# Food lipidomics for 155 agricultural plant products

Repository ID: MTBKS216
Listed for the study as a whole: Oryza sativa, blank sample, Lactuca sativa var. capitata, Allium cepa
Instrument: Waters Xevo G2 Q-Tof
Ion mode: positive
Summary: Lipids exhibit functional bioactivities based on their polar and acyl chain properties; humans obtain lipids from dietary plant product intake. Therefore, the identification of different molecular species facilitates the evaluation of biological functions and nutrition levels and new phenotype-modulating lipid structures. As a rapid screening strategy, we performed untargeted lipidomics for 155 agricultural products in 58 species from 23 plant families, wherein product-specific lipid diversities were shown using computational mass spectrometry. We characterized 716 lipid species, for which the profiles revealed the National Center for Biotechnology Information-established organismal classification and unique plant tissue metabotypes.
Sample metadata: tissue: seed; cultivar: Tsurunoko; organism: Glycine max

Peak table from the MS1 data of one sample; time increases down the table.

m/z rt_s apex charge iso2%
211.0946 50 9.6e2 - -
207.1413 50 8.5e2 - -
195.1024 50 8.4e2 - -
184.1039 50 6.2e2 - -
173.0784 50 5.5e2 - -
295.2208 50 1.4e3 - -
288.2880 50 7.4e2 - -
295.1543 50 7.1e2 - -
253.1439 51 1.2e3 - -
195.1357 51 9.3e2 - -
199.1670 51 8.7e2 - -
181.1197 51 7.5e2 - -
139.0771 51 7.0e2 - -
227.2049 51 6.9e2 - -
257.1396 51 6.7e2 - -
197.1569 51 6.5e2 - -
241.1827 51 6.3e2 - -
300.1783 51 6.0e2 - -
256.1531 51 9.4e2 - -
288.1761 51 8.4e2 - -
241.1458 51 8.0e2 1 -
239.1673 51 6.9e2 - -
199.1705 51 1.0e3 - -
269.1426 51 8.2e2 - -
129.1031 51 7.0e2 - -
137.0971 51 6.8e2 - -
139.0554 51 6.7e2 - -
239.1291 51 1.1e3 - -
123.1168 51 8.3e2 - -
190.9575 52 1.0e3 - -
260.1415 52 7.1e2 - -
311.2921 52 6.7e2 - -
111.0810 52 6.6e2 - -
251.1303 52 5.5e2 - -
213.1135 52 1.1e3 - -
246.1699 52 1.0e3 - -
253.1807 52 8.7e2 - -
181.0840 52 6.5e2 - -
283.1576 52 5.5e2 - -
228.1305 52 6.0e2 - -
229.1052 52 5.6e2 - -
209.1159 52 1.2e3 - -
257.2108 52 7.1e2 - -
153.1288 52 5.6e2 - -
267.1639 53 9.2e2 - -
225.1136 53 8.4e2 - -
155.0713 53 8.2e2 - -
115.0768 53 7.4e2 - -
272.1530 53 6.9e2 - -
280.1584 53 6.4e2 - -
220.1194 53 5.7e2 - -
193.1253 53 5.5e2 - -
255.1951 53 8.9e2 - -
244.1565 53 8.6e2 - -
225.1490 53 7.0e2 - -
269.1753 53 8.5e2 - -
103.9514 53 7.7e2 - -
288.1809 53 7.6e2 - -
253.1758 53 6.5e2 - -
199.0969 53 5.8e2 - -
262.1652 54 1.0e3 - -
165.0944 54 6.1e2 - -
229.1419 54 1.3e3 - -
269.1377 54 9.6e2 - -
255.1222 54 5.7e2 - -
149.9310 54 1.5e3 - -
170.1242 54 1.4e3 - -
311.1913 54 1.0e3 - -
199.1696 54 8.2e2 - -
151.1081 54 7.3e2 - -
225.1856 54 7.0e2 - -
129.1013 54 8.8e2 - -
255.1995 54 6.2e2 - -
171.1502 55 1.6e3 - -
283.1528 55 8.2e2 - -
185.0810 55 6.9e2 - -
234.1347 55 5.7e2 - -
255.1580 55 2.0e3 - -
251.1838 55 1.2e3 - -
201.1112 55 1.1e3 - -
156.1097 55 6.7e2 - -
215.1219 55 6.6e2 - -
209.1199 55 1.2e3 - -
213.1109 55 1.1e3 - -
195.1339 55 1.0e3 - -
265.2119 55 8.3e2 - -
183.1388 55 8.2e2 - -
304.1751 55 6.2e2 - -
274.1657 56 1.0e3 - -
188.9590 56 1.3e3 - -
195.1382 56 8.7e2 - -
187.0972 56 8.5e2 - -
225.1525 56 6.3e2 - -
193.1325 56 1.1e3 - -
251.1885 56 1.0e3 - -
169.1237 56 5.9e2 - -
271.1567 56 1.3e3 - -
239.1299 56 1.2e3 - -
225.1892 56 5.8e2 - -
227.1617 56 5.7e2 - -
123.0856 57 1.4e3 - -
244.1555 57 1.1e3 - -
225.1081 57 9.4e2 - -
253.1449 57 9.1e2 - -
215.1309 57 7.7e2 - -
272.1566 57 6.3e2 - -
288.1824 57 1.2e3 - -
260.1468 57 9.4e2 - -
271.1880 57 7.6e2 - -
181.1293 57 5.7e2 - -
315.2512 57 1.3e3 - -
225.1130 57 1.1e3 - -
391.2844 57 8.4e2 - -
302.1926 57 6.9e2 - -
129.1038 57 5.9e2 - -
199.0998 57 5.6e2 - -
151.0974 58 9.3e2 - -
239.1667 58 7.0e2 - -
267.1238 58 6.0e2 - -
121.1023 58 8.5e2 - -
225.1479 58 7.5e2 - -
256.1596 58 5.9e2 - -
255.1610 58 1.6e3 - -
279.2290 58 9.8e2 - -
141.0919 58 8.3e2 - -
151.1111 58 5.7e2 - -
193.1251 58 8.3e2 - -
101.0605 58 6.2e2 - -
195.1339 59 1.6e3 - -
227.2009 59 9.6e2 - -
246.1643 59 8.2e2 - -
237.1499 59 8.0e2 - -
130.1604 59 6.5e2 - -
182.1882 59 5.9e2 - -
300.1810 59 5.8e2 - -
228.1979 59 1.4e3 - -
229.1446 59 1.2e3 - -
271.1848 60 8.0e2 - -
280.1614 60 7.3e2 - -
213.1139 60 1.2e3 - -
197.1531 60 9.9e2 - -
157.0831 60 9.7e2 - -
213.1498 60 9.4e2 - -
295.2052 60 7.6e2 - -
315.2522 60 1.7e3 - -
139.0498 60 9.4e2 - -
190.9640 60 6.0e2 - -
269.1809 60 6.0e2 - -
239.1660 60 5.8e2 - -
139.0751 60 8.2e2 - -
311.1842 60 7.8e2 - -
253.1806 60 7.2e2 - -
298.2455 60 7.0e2 - -
294.2092 61 1.1e3 - -
179.1066 61 1.0e3 - -
255.1968 61 7.2e2 - -
151.0941 61 5.8e2 - -
228.1315 61 5.6e2 - -
337.2341 61 1.8e3 - -
269.2473 61 1.0e3 - -
245.1411 61 9.9e2 - -
269.1407 61 7.3e2 - -
255.1269 61 5.6e2 - -
297.2424 61 1.8e3 - -
229.1424 61 1.3e3 - -
244.1560 61 1.0e3 - -
223.1327 61 7.3e2 - -
169.1263 61 6.5e2 - -
221.1188 61 8.1e2 - -
316.2499 61 6.9e2 - -
251.1243 61 6.0e2 - -
239.1263 62 1.3e3 - -
274.1671 62 1.2e3 - -
260.1512 62 1.2e3 - -
288.1807 62 1.1e3 - -
129.1031 62 9.3e2 - -
103.9570 62 5.8e2 - -
228.1929 62 1.5e3 - -
211.0974 62 1.1e3 - -
279.2344 62 9.7e2 - -
318.1959 62 7.0e2 - -
255.1582 62 1.3e3 - -
225.1116 62 1.1e3 - -
213.1507 62 8.5e2 - -
185.0754 62 6.6e2 - -
139.0799 62 5.5e2 - -
119.0901 63 9.2e2 - -
391.2817 63 6.5e2 - -
215.1287 63 6.1e2 - -
258.1325 63 6.1e2 - -
139.0538 63 1.2e3 - -
315.2583 63 1.1e3 - -
256.1568 63 7.6e2 - -
194.1217 63 7.5e2 - -
205.0867 63 1.4e3 - -
201.1110 63 8.6e2 - -
243.1240 63 7.5e2 - -
199.1699 63 6.8e2 - -
197.1192 64 1.1e3 - -
195.1263 64 7.6e2 - -
